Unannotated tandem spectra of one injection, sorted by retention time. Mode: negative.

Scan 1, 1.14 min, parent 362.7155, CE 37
53.2170 (77), 126.9052 (526), 147.6934 (75), 218.4674 (67), 362.7160 (999)

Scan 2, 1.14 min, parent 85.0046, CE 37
62.1558 (391), 66.1483 (417), 67.1749 (381), 72.7239 (380), 85.0048 (999)

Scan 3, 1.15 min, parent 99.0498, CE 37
82.9544 (999), 99.0513 (147)

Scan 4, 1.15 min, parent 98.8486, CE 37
82.9545 (999)

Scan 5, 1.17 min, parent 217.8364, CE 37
50.2672 (56), 54.4986 (70), 55.7684 (49), 69.1943 (49), 71.2241 (140), 71.2280 (152), 74.2066 (50), 93.2210 (56), 94.7267 (64), 126.9057 (793), 182.4464 (59), 217.8367 (999)

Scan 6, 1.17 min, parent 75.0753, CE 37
72.9933 (999)

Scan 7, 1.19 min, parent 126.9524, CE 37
126.9054 (999)

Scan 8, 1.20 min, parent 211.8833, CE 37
58.1134 (50), 67.8074 (64), 99.1691 (59), 102.3527 (53), 112.0653 (48), 119.6338 (58), 126.9054 (999), 211.8838 (91)

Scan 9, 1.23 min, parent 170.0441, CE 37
51.8996 (62), 60.0246 (78), 102.0561 (999), 107.0835 (72)

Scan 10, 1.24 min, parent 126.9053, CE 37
126.9054 (999)

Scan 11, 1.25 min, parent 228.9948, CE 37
84.8929 (999), 88.0754 (780), 120.0425 (847)

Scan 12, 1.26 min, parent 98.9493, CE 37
82.9544 (43), 98.9493 (999)

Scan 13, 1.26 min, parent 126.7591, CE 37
126.9055 (999), 127.0495 (5)

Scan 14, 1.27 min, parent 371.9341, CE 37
126.9054 (999)

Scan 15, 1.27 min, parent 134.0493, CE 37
62.7192 (47), 72.2667 (72), 73.7739 (46), 75.8235 (45), 89.6572 (48), 107.0367 (321), 110.0569 (51), 134.0477 (999)

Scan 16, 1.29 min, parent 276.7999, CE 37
126.9054 (999), 276.8002 (839)

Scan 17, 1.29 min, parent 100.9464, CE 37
84.9515 (37), 100.9464 (999)

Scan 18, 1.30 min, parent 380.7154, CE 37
126.9055 (999), 380.7159 (123)

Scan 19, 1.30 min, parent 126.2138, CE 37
72.3795 (875), 80.3731 (507), 86.9319 (588), 99.9352 (593), 126.2170 (999)

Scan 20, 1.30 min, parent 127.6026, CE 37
52.4695 (916), 53.0602 (865), 101.3522 (999)

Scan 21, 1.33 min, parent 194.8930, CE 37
126.9055 (999)

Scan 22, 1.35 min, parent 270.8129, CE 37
126.9053 (999)

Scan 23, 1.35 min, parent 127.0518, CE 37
126.9054 (999)

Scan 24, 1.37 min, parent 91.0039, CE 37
54.1070 (743), 60.6561 (745), 73.0026 (999), 82.5413 (859)

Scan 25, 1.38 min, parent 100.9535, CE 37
84.9515 (999)

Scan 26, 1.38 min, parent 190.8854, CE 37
64.3684 (39), 112.0717 (36), 174.8899 (351), 190.8857 (999)

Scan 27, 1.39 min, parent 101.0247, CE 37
84.9514 (999)

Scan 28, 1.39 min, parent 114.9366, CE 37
53.1615 (29), 59.8323 (28), 77.8124 (31), 94.7784 (31), 114.9366 (999)

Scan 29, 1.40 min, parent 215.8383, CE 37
54.8908 (18), 122.1332 (20), 126.9055 (436), 215.8385 (999)

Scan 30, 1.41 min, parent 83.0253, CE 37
54.1406 (73), 71.6824 (54), 83.0255 (999)

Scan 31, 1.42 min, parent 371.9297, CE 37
126.9055 (999)

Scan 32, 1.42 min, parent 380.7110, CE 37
126.9055 (999), 380.7159 (119)

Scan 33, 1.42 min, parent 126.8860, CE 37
126.9055 (999), 127.0491 (7)

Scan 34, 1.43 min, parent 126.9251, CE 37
126.9055 (999)

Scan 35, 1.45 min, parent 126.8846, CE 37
126.9054 (999)

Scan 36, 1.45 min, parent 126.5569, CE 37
126.9054 (999)

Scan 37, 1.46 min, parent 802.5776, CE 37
71.8774 (22), 71.8806 (21), 78.9593 (33), 168.0437 (26), 255.2338 (332), 255.2582 (26), 279.2340 (999), 742.5458 (96)

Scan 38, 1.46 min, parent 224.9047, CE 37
54.5468 (36), 54.7284 (32), 72.3878 (47), 126.9054 (999), 132.1434 (34), 169.7916 (36), 220.4309 (32)

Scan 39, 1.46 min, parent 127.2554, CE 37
126.9055 (999), 127.0517 (8)

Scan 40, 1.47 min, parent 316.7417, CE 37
126.9052 (107), 266.1822 (52), 280.0307 (43), 316.7406 (999)

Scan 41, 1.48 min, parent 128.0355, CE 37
56.8279 (170), 61.1929 (175), 72.1253 (440), 80.4812 (177), 91.7274 (154), 109.3964 (186), 128.0358 (999)

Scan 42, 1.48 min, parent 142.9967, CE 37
51.0181 (115), 75.0091 (999), 95.9812 (110), 135.1238 (124)

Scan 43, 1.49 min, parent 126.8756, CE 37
126.9053 (999), 127.0490 (7)

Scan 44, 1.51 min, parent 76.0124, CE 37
55.6378 (185), 57.8531 (234), 76.0124 (999)

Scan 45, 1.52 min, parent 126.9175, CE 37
126.9054 (999)

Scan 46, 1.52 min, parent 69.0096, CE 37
68.9959 (678), 69.0095 (999)

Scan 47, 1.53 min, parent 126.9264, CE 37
126.9054 (999), 127.0482 (5)

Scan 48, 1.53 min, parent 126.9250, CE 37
126.9055 (999), 127.0501 (9)

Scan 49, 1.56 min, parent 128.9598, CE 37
52.8858 (999), 56.4375 (925), 57.4213 (977), 98.3426 (990)

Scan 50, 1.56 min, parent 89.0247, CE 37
61.7487 (108), 70.7500 (999), 89.0247 (161)

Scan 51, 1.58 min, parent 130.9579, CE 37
57.1516 (212), 60.7154 (220), 60.7191 (268), 71.5481 (999), 74.4849 (229), 81.6330 (228), 96.7526 (216)

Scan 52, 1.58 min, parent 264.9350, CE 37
112.9860 (999)

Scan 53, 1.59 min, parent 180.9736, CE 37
112.9861 (999)

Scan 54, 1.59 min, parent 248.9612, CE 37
112.9861 (999)

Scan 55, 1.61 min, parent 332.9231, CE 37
112.9860 (999), 180.9736 (51)

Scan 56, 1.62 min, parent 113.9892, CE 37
51.7717 (941), 55.6680 (894), 83.5936 (881), 104.1363 (999)

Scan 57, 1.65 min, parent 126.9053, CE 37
126.9053 (999), 127.0485 (6)

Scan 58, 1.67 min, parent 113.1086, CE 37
51.2745 (104), 66.7840 (104), 70.2511 (97), 70.4817 (999), 70.4859 (361), 72.7953 (118), 75.5849 (102), 81.1163 (113), 84.9911 (590)

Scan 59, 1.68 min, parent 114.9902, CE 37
62.6586 (330), 63.2417 (299), 71.6640 (435), 71.6674 (999), 84.4723 (367)

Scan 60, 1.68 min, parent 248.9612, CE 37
81.2911 (27), 86.6322 (28), 97.4238 (27), 112.9861 (892), 113.9894 (999), 121.5266 (23), 130.5286 (25), 136.4773 (26)

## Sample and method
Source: Mus musculus
Instrument: Thermo Q Exactive Plus Orbitrap
Preparation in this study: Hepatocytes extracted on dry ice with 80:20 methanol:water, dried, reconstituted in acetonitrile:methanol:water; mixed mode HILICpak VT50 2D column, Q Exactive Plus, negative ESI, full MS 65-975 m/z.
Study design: Primary hepatocytes from GLS2 knockout and wild-type mice were compared after a glutamine-free period and 60 min of glutamine resupply. The aim was to find metabolite features altered by GLS2 loss and to test a retention time prediction model for identifying them.
Genotype: wild type
Treatment: 5 mM glutamine resupply after glutamine-free medium
Material: primary hepatocytes
Time: 60 min after glutamine
Dataset: GLS2KO vs WT mouse hepatocytes
Accession: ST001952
